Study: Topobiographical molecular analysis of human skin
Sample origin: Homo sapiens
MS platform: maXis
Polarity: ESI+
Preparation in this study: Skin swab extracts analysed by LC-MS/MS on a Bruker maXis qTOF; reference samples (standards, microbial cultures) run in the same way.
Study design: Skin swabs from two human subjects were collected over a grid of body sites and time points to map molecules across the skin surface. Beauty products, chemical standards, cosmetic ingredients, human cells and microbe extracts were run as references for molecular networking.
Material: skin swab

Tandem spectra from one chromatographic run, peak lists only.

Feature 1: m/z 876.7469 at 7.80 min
m/e,norm. int.
861.6480,702
859.6308,999
634.8693,675
496.3570,702
365.1402,594
338.1120,567
309.1937,621
260.2429,567
217.1893,567
133.0865,891

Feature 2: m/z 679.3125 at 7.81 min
m/e,norm. int.
677.4534,24
368.1359,49
367.1457,66
366.1385,324
365.2349,23
365.1360,999
339.1101,88
338.1073,119
337.1055,602
174.0981,23

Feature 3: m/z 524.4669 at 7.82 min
m/e,norm. int.
522.3472,999
521.3438,905
507.4337,697
365.2729,434
283.1762,886
257.2558,830
245.1750,434
228.1266,434
191.1848,434
161.1175,490

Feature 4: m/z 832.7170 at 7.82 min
m/e,norm. int.
815.6082,999
775.5461,232
736.6036,217
627.9099,194
606.4791,240
521.3507,511
417.2983,194
362.9282,240
357.3265,286
133.0848,255

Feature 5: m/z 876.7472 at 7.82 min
m/e,norm. int.
873.5104,674
860.6399,999
859.6282,557
749.5619,581
735.3577,557
401.1749,557
309.2067,557
268.2023,557
129.0708,604
111.1150,604

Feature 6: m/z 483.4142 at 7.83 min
m/e,norm. int.
481.3641,579
480.3887,799
436.3641,719
435.3618,879
228.1338,700
227.1334,759
141.1165,660
125.0981,999
112.0854,759
97.1040,660

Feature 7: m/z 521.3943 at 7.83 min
m/e,norm. int.
485.3743,298
484.3712,999
483.3668,730
313.2686,596
246.1449,286
245.1375,461
229.1322,240
228.1313,426
227.1277,941
135.0819,169

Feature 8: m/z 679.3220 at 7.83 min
m/e,norm. int.
677.4599,30
367.1416,131
366.1386,267
365.2078,21
365.1354,999
339.1024,38
338.1040,121
337.1045,471
247.1275,21
215.1897,24

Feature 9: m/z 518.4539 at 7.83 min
m/e,norm. int.
485.3764,100
484.3689,352
483.3681,999
314.2775,127
313.2733,402
246.1393,103
245.1394,389
228.1333,170
227.1281,313
171.1046,131

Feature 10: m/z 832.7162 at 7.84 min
m/e,norm. int.
815.6092,999
523.3632,872
521.3401,872
497.3584,436
373.2383,454
301.2293,563
277.2377,454
265.1649,599
249.2292,454
221.1403,454

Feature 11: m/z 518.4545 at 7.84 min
m/e,norm. int.
484.3723,303
483.3658,999
314.2742,123
313.2754,342
245.1378,501
228.1327,201
227.1281,642
171.1008,111
169.2141,96
95.0939,96

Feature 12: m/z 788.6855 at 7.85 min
m/e,norm. int.
772.5878,622
771.5832,999
547.3320,311
515.2838,330
421.3901,264
381.3403,255
338.1131,245
337.1011,321
221.1375,321
199.1206,283

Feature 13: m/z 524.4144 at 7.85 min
m/e,norm. int.
522.5892,416
509.3864,999
499.8578,402
439.9893,333
393.2383,319
310.1593,347
245.1409,722
228.1296,319
221.1421,375
131.0684,389

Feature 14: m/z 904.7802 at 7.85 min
m/e,norm. int.
888.6746,911
887.6591,999
298.2451,705
271.2161,676
231.1939,764
173.1546,911
160.1196,705
145.1027,881
123.0795,705
117.0840,676

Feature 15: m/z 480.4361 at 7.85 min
m/e,norm. int.
435.3684,632
365.1512,338
329.3130,353
239.1503,999
231.1333,309
202.1524,323
195.1333,323
189.1122,529
133.0906,367
117.0907,338

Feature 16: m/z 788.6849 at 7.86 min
m/e,norm. int.
772.5878,947
771.5776,999
365.1330,405
357.3361,482
353.2148,370
313.3079,396
309.1875,284
221.1385,379
177.1104,611
133.0847,319

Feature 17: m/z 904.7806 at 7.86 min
m/e,norm. int.
887.6757,333
842.5513,345
563.3509,322
423.3435,356
405.3175,379
337.1023,310
291.2108,322
231.1981,907
174.1576,528
173.1538,999

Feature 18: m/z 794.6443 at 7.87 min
m/e,norm. int.
792.5295,471
791.6038,999
637.3015,641
365.1264,622
279.1580,471
276.1268,452
199.1364,660
177.1095,490
151.1152,490
131.0503,434

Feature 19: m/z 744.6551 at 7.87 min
m/e,norm. int.
729.5638,214
728.5694,310
727.5543,999
610.4374,179
356.7773,248
337.1033,255
221.1337,248
177.1123,289
175.1438,186
133.0850,448

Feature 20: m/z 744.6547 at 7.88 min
m/e,norm. int.
729.5661,140
728.5633,432
727.5534,999
365.1391,143
357.3321,151
337.1033,107
313.3123,168
221.1427,135
133.0851,151
117.0898,132

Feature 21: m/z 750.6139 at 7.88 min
m/e,norm. int.
748.6014,394
747.5872,999
746.5867,493
730.5704,345
729.5632,715
578.4952,321
338.1043,308
313.2660,321
272.1896,370
239.1557,308

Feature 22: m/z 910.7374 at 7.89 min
m/e,norm. int.
907.7036,655
907.0604,267
906.6984,999
799.1218,289
796.5610,255
774.3734,289
699.1851,267
607.9396,255
423.3517,278
365.1363,411

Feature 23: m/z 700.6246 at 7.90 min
m/e,norm. int.
684.5358,646
683.5323,999
459.2791,324
357.3377,177
313.3105,111
309.1888,123
177.1131,374
163.0715,123
133.0855,175
105.0347,111

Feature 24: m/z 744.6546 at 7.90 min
m/e,norm. int.
729.6033,564
728.5464,967
727.5567,999
503.2975,435
357.3349,548
313.3046,919
279.2342,387
173.1523,435
153.1628,370
133.0833,370

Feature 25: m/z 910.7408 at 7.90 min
m/e,norm. int.
908.6885,736
908.5668,736
907.7126,815
906.7017,999
656.3484,605
589.3767,578
337.1585,605
173.1576,657
119.0870,684
115.1113,578

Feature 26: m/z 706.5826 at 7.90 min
m/e,norm. int.
704.5626,25
703.5872,39
702.5665,62
669.4783,21
389.2547,21
366.1389,222
365.1354,999
296.1954,22
204.1588,22
125.0904,25

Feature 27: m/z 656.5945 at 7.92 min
m/e,norm. int.
641.5109,127
640.5116,452
639.5035,999
596.4789,90
415.2515,103
357.3392,127
314.3139,110
313.3082,149
177.1120,166
133.0852,376

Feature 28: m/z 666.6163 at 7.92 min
m/e,norm. int.
663.4911,202
650.5266,177
649.5276,177
647.4674,123
505.4118,158
365.1339,101
361.2979,104
289.2362,354
217.1809,247
145.1218,999

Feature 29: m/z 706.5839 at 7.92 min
m/e,norm. int.
703.5795,19
703.5205,32
702.5568,20
574.9428,22
367.1447,53
366.1394,247
365.1354,999
337.1002,40
244.1550,19
197.0070,22

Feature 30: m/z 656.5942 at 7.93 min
m/e,norm. int.
641.5108,124
640.5038,456
639.5035,999
415.2547,190
357.3347,132
313.3099,172
265.1642,91
221.1362,158
177.1117,245
133.0850,172
